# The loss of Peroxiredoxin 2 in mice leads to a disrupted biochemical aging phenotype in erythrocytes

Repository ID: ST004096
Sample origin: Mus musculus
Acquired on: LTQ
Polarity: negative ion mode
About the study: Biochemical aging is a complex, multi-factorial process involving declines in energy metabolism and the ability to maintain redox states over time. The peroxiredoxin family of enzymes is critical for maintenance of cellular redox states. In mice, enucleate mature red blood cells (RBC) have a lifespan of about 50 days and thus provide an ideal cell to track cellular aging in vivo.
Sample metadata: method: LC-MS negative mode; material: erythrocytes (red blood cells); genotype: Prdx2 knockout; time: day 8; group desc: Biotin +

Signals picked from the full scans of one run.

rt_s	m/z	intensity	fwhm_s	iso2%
272	579.1	1.9e3	6	-
272	606.2	1.4e3	2	-
272	311.3	8.4e3	4	-
272	303.0	2.2e3	3	-
272	342.9	2.1e3	5	-
272	451.6	2.0e3	3	-
272	434.4	1.9e3	7	-
272	538.3	1.8e3	4	-
272	608.2	1.5e3	4	-
272	369.8	1.5e3	4	-
273	418.4	5.3e3	11	-
273	514.5	2.4e3	4	-
273	341.2	2.1e3	3	-
273	546.3	2.1e3	14	-
273	567.5	1.7e3	3	-
273	500.6	1.7e3	4	-
273	354.6	1.6e3	3	-
273	388.9	1.4e3	2	-
273	380.4	1.3e3	8	-
273	174.3	1.2e4	2	-
273	242.3	4.9e3	4	-
273	578.0	2.4e3	6	-
273	526.5	2.1e3	5	-
273	344.0	1.9e3	9	-
273	455.8	1.9e3	4	-
273	437.0	1.7e3	7	-
273	466.6	1.7e3	8	-
273	720.3	1.7e3	2	-
273	308.4	1.5e3	11	-
273	359.3	1.5e3	3	-
273	566.6	1.4e3	13	-
273	508.1	1.4e3	4	-
273	540.3	1.3e3	3	-
273	655.4	1.3e3	4	-
274	396.0	2.5e3	8	-
274	365.9	1.9e3	3	-
274	705.1	1.8e3	2	-
274	397.5	1.8e3	2	-
274	509.0	1.7e3	4	-
274	528.3	1.7e3	12	-
274	488.2	1.5e3	5	-
274	605.6	1.5e3	4	-
274	491.3	1.5e3	5	-
274	309.5	1.4e3	4	-
274	385.5	1.3e3	6	-
274	704.5	2.4e3	1	-
274	372.0	2.2e3	9	-
274	348.4	2.1e3	12	-
274	422.0	2.0e3	3	-
274	432.5	1.8e3	5	-
274	463.6	1.7e3	8	-
274	465.7	1.7e3	7	-
274	687.9	1.6e3	8	-
274	140.1	1.4e3	4	-
275	396.7	2.9e3	8	-
275	407.7	2.0e3	5	-
275	506.1	1.8e3	5	-
275	431.5	1.7e3	13	-
275	287.7	1.3e3	4	-
275	239.1	5.4e3	3	-
275	399.1	2.3e3	10	-
275	367.7	1.6e3	7	-
275	520.8	1.5e3	1	-
275	564.9	1.4e3	1	-
275	523.2	1.3e3	5	-
275	438.6	1.3e3	7	-
276	372.9	4.1e3	15	-
276	329.5	3.3e3	18	-
276	517.7	1.9e3	5	-
276	674.3	1.8e3	8	-
276	436.3	1.8e3	6	-
276	530.0	1.7e3	7	-
276	238.1	1.5e3	8	-
276	659.1	1.4e3	6	-
276	543.5	1.4e3	3	-
276	382.6	1.4e3	5	-
276	321.4	2.7e3	4	-
276	416.8	2.6e3	4	-
276	655.9	1.9e3	2	-
276	717.7	1.8e3	4	-
276	260.1	1.6e3	3	-
276	496.6	1.6e3	11	-
276	361.4	1.4e3	5	-
276	400.9	4.7e3	31	-
276	262.2	2.5e3	3	-
276	406.0	2.1e3	3	-
276	426.6	2.0e3	4	-
276	422.8	1.9e3	2	-
276	355.2	1.9e3	4	-
276	340.5	1.7e3	6	-
276	452.0	1.7e3	5	-
276	677.8	1.4e3	2	-
276	446.8	1.4e3	3	-
277	250.8	9.2e3	39	-
277	366.2	2.4e3	2	-
277	399.5	2.0e3	4	-
277	358.7	1.8e3	5	-
277	363.4	1.8e3	3	-
277	384.4	1.6e3	12	-
277	644.7	1.4e3	4	-
277	479.5	1.3e3	4	-
277	624.4	1.3e3	4	-
277	348.7	1.3e3	3	-
277	370.7	3.8e3	10	-
277	315.0	2.6e3	6	-
277	268.3	2.2e3	8	-
277	515.2	1.9e3	2	-
277	860.0	1.8e3	3	-
277	453.2	1.6e3	4	-
277	465.4	1.5e3	4	-
277	304.1	1.4e3	13	-
278	326.5	2.6e3	15	-
278	456.4	2.6e3	4	-
278	362.5	2.5e3	7	-
278	194.2	2.3e3	5	-
278	476.6	2.2e3	9	-
278	355.6	2.0e3	4	-
278	574.9	2.0e3	3	-
278	596.3	1.9e3	3	-
278	388.7	1.9e3	12	-
278	412.6	1.9e3	3	-
278	628.4	1.8e3	3	-
278	404.0	1.7e3	3	-
278	447.6	1.5e3	4	-
278	450.2	1.4e3	5	-
278	565.7	1.4e3	4	-
278	437.9	1.3e3	3	-
278	122.4	1.4e4	8	-
278	339.3	2.5e3	14	-
278	398.7	2.3e3	5	-
278	673.4	2.0e3	9	-
278	492.3	1.7e3	4	-
278	595.5	1.5e3	3	-
279	376.9	5.0e3	4	-
279	418.0	2.9e3	5	-
279	586.8	2.2e3	4	-
279	338.5	2.1e3	6	-
279	497.9	1.8e3	4	-
279	459.4	1.6e3	2	-
279	603.7	1.6e3	4	-
279	672.5	1.4e3	2	-
279	626.5	1.3e3	4	-
279	266.4	7.8e3	4	-
279	144.3	6.2e3	3	-
279	386.8	4.8e3	2	-
279	331.3	3.1e3	8	-
279	588.2	2.1e3	4	-
279	479.0	1.7e3	5	-
279	445.4	1.5e3	3	-
279	599.4	1.4e3	4	-
280	265.2	3.3e3	11	-
280	432.6	2.3e3	7	-
280	567.0	1.9e3	3	-
280	444.7	1.7e3	5	-
280	585.8	1.6e3	2	-
280	520.3	1.6e3	3	-
280	682.2	1.3e3	2	-
280	280.3	3.0e3	3	-
280	542.3	2.1e3	2	-
280	394.6	2.0e3	8	-
280	582.6	1.9e3	7	-
280	216.2	1.7e3	17	-
280	430.2	1.6e3	4	-
280	554.9	1.5e3	4	-
280	522.3	1.4e3	3	-
280	564.6	1.4e3	5	-
280	289.0	7.6e3	3	-
280	250.2	2.8e3	7	-
280	419.3	2.4e3	7	-
280	474.7	2.0e3	7	-
280	378.0	1.7e3	4	-
280	425.5	1.6e3	3	-
280	479.9	1.4e3	3	-
280	375.7	1.4e3	13	-
281	458.3	2.3e3	4	-
281	342.9	2.1e3	13	-
281	374.6	1.9e3	9	-
281	378.9	1.6e3	4	-
281	721.5	1.3e3	6	-
281	411.0	1.3e3	4	-
281	546.4	2.2e3	4	-
281	523.3	2.1e3	4	-
281	421.6	1.8e3	8	-
281	518.5	1.8e3	3	-
281	585.4	1.6e3	2	-
281	671.7	1.6e3	5	-
281	322.4	1.5e3	4	-
281	409.4	1.5e3	8	-
281	719.8	1.3e3	4	-
282	372.6	4.9e3	19	-
282	326.8	3.1e3	4	-
282	273.1	2.8e3	6	-
282	504.4	2.5e3	3	-
282	545.4	1.9e3	4	-
282	505.6	1.8e3	2	-
282	335.5	1.6e3	7	-
282	476.6	1.6e3	2	-
282	607.9	1.5e3	4	-
282	552.9	1.4e3	3	-
282	649.9	1.3e3	8	-
282	347.2	1.3e3	7	-
282	330.7	6.3e3	4	-
282	524.2	6.0e3	4	25
282	443.4	2.6e3	3	-
282	480.5	2.3e3	4	-
282	485.4	1.6e3	6	-
282	477.6	1.6e3	2	-
282	680.2	1.5e3	3	-
282	324.5	1.5e3	12	-
282	554.4	1.3e3	4	-
282	506.3	1.3e3	3	-
283	350.6	3.1e3	7	-
283	602.2	1.7e3	3	-
283	456.1	1.6e3	4	-
283	381.2	1.4e3	3	-
283	606.1	1.3e3	12	-
283	375.0	3.9e3	3	-
283	373.8	2.2e3	3	-
283	370.1	1.9e3	5	-
283	560.9	1.8e3	4	-
283	357.7	1.6e3	4	-
283	593.2	1.6e3	4	-
283	579.4	1.4e3	3	-
283	483.6	1.4e3	3	-
284	192.1	4.6e3	3	-
284	437.0	2.5e3	7	-
284	417.3	2.4e3	7	-
284	586.4	2.0e3	9	-
284	455.4	1.9e3	4	-
284	397.0	1.9e3	3	-
284	650.9	1.7e3	3	-
284	492.7	1.5e3	5	-
284	578.9	1.4e3	9	-
284	271.3	6.1e3	15	-
284	303.3	2.6e3	8	-
284	434.0	2.3e3	3	-
284	500.8	1.9e3	3	-
284	362.5	1.8e3	4	-
284	332.6	1.7e3	6	-
284	479.5	1.6e3	6	-
284	391.0	1.3e3	3	-
284	790.8	3.9e3	1	-
284	348.6	2.3e3	3	-
284	474.2	1.8e3	4	-
284	581.6	1.6e3	4	-
284	612.7	1.5e3	3	-
284	384.5	1.5e3	4	-
284	352.2	1.4e3	4	-
284	448.2	1.4e3	4	-
284	661.9	1.4e3	6	-
285	416.8	2.4e3	6	-
285	531.6	2.0e3	3	-
285	435.8	1.9e3	5	-
285	687.1	1.8e3	6	-
285	560.3	1.8e3	4	-
285	572.5	1.8e3	5	-
285	308.5	1.6e3	3	-
285	404.7	1.5e3	15	-
285	538.0	1.5e3	3	-
285	561.4	1.5e3	4	-
285	473.1	1.3e3	4	-
285	502.5	3.0e3	4	-
285	392.6	2.9e3	6	-
285	343.2	2.6e3	4	-
285	421.1	2.3e3	4	-
285	415.5	2.0e3	2	-
285	719.6	1.8e3	1	-
285	452.7	1.3e3	7	-
285	380.6	1.3e3	4	-
286	266.5	5.3e3	3	-
286	259.0	2.7e3	4	-
286	591.7	2.2e3	3	-
286	462.3	2.0e3	4	-
286	357.9	1.8e3	3	-
286	503.3	1.7e3	4	-
286	630.1	1.7e3	5	-
286	387.5	1.6e3	4	-
286	500.3	1.6e3	4	-
286	498.7	1.6e3	7	-
286	407.8	2.2e3	7	-
286	470.8	1.9e3	2	-
286	482.5	1.9e3	14	-
286	287.0	1.8e3	2	-
286	692.7	1.5e3	3	-
286	427.3	1.4e3	8	-
287	309.2	3.2e3	10	-
287	226.2	2.5e3	13	-
287	342.4	1.9e3	11	-
287	471.7	1.7e3	4	-
287	495.9	1.6e3	5	-
287	670.4	1.3e3	3	-
287	252.1	5.5e3	3	-
287	310.3	2.5e3	4	-
287	454.5	2.2e3	8	-
287	413.4	2.2e3	11	-
287	369.4	2.1e3	12	-
287	685.0	1.6e3	5	-
287	455.8	1.6e3	5	-
287	352.7	1.4e3	3	-
287	377.3	1.3e3	4	-
287	548.9	1.3e3	7	-
288	364.2	6.3e3	13	-
288	456.5	2.4e3	5	-
288	374.0	2.0e3	4	-
288	390.5	1.8e3	6	-
288	640.7	1.8e3	7	-
288	287.4	1.7e3	6	-
288	528.6	1.7e3	6	-
288	467.5	1.5e3	3	-
288	397.2	1.5e3	3	-
288	530.8	1.3e3	5	-
288	328.9	3.7e3	4	-
288	621.4	2.1e3	5	-
288	859.0	2.0e3	4	-
288	392.8	1.9e3	3	-
288	375.5	1.6e3	3	-
288	874.0	1.5e3	4	-
288	484.1	2.1e3	5	-
288	419.5	1.8e3	4	-
288	539.4	1.6e3	5	-
288	554.7	1.6e3	3	-
288	472.2	1.5e3	3	-
288	533.1	1.5e3	4	-
288	458.9	1.3e3	6	-
289	379.9	5.7e3	2	-
289	382.2	3.4e3	3	-
289	443.6	2.6e3	2	-
289	441.6	2.6e3	8	-
289	302.4	2.4e3	7	-
289	405.4	2.2e3	4	-
289	439.6	2.0e3	12	-
289	553.6	1.7e3	4	-
289	321.6	1.7e3	2	-
289	456.9	1.6e3	4	-
289	633.9	1.5e3	4	-
289	488.4	1.5e3	9	-
289	422.2	1.4e3	3	-
289	608.1	1.4e3	3	-
289	296.3	2.0e3	11	-
289	451.7	1.9e3	3	-
289	382.8	1.8e3	4	-
289	395.4	1.7e3	4	-
289	476.5	1.7e3	3	-
289	525.2	1.5e3	4	-
289	276.2	1.5e3	4	-
289	408.4	1.5e3	4	-
289	409.4	1.4e3	5	-
290	442.6	2.9e3	5	-
290	378.6	2.3e3	10	-
290	432.6	2.1e3	4	-
290	204.2	2.0e3	6	-
290	448.5	1.9e3	4	-
290	248.2	1.8e3	4	-
290	447.7	1.7e3	3	-
290	434.8	1.6e3	6	-
290	492.6	1.4e3	4	-
290	573.4	1.3e3	2	-
290	358.6	2.5e3	4	-
290	216.2	1.8e3	5	-
290	324.7	1.7e3	3	-
290	420.2	1.6e3	4	-
290	452.7	1.4e3	5	-
290	628.8	1.4e3	5	-
290	764.1	1.4e3	5	-
291	314.2	8.4e3	3	-
291	334.6	8.1e3	48	-
291	266.4	5.8e3	3	-
291	234.2	2.8e3	9	-
291	385.2	2.6e3	8	-
291	436.1	2.2e3	4	-
291	498.1	2.1e3	4	-
291	454.1	1.9e3	6	-
291	630.5	1.8e3	4	-
291	386.0	1.6e3	4	-
291	345.5	1.3e4	2	13
291	238.2	1.1e4	2	-
291	344.5	7.1e3	3	-
291	342.7	4.5e3	2	-
291	371.3	3.3e3	4	-
291	461.6	2.8e3	2	-
291	350.4	2.6e3	4	-
291	406.9	2.2e3	4	-
291	501.6	2.1e3	1	-
291	429.5	1.9e3	2	-
291	446.4	1.8e3	5	-
291	337.3	1.8e3	13	-
291	349.0	1.7e3	5	-
291	464.8	1.6e3	4	-
291	338.3	1.4e3	6	-
292	343.6	8.0e3	2	-
292	312.6	7.6e3	5	-
292	340.7	2.5e3	3	-
292	595.9	2.1e3	4	-
292	355.0	2.0e3	5	-
292	374.5	1.9e3	6	-
292	321.4	1.7e3	2	-
292	375.2	1.7e3	5	-
292	506.8	1.7e3	4	-
292	431.7	1.6e3	5	-
292	421.5	1.5e3	4	-
